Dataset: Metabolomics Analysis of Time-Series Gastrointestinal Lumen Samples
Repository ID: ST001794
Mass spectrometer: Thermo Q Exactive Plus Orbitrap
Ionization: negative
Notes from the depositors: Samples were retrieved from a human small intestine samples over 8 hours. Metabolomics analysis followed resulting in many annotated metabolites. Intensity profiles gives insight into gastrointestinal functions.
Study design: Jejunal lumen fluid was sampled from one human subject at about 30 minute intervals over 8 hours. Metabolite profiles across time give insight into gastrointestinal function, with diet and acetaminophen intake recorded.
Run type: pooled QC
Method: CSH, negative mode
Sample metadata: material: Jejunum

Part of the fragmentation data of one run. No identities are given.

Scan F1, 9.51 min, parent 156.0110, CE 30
MZ	Height %
78.9717	2
79.9796	2
92.0490	51
156.0111	100

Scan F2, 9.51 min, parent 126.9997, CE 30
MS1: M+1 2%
MZ	Height %
108.4437	100
117.9475	80

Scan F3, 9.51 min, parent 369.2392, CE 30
MZ	Height %
70.0640	70
78.2370	72
100.3136	76
203.1207	100

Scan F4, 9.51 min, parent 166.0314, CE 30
MZ	Height %
142.0145	69
148.0206	100

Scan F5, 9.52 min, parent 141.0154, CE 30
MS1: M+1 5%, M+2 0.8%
MZ	Height %
92.6704	94
112.0761	86
131.2530	100

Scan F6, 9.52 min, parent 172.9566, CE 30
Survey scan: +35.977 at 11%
MZ	Height %
154.9459	100
172.9565	21

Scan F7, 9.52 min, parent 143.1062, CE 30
MZ	Height %
111.8324	16
125.7104	14
127.6209	15
143.1067	100

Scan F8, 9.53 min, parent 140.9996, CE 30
MZ	Height %
99.8084	100

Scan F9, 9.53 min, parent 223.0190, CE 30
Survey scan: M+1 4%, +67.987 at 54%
MZ	Height %
99.0049	4
141.0154	100
141.0503	5

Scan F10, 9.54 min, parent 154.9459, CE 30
MZ	Height %
72.9915	12
73.0277	2
132.8651	1
154.9459	100

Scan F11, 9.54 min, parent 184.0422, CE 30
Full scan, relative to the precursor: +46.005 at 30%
MZ	Height %
76.9686	7
94.9790	4
166.0317	11
166.0854	1
182.0255	1
184.0421	100

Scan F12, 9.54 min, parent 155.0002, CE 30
MZ	Height %
72.9915	100
73.0279	15
124.1441	7
126.1508	7
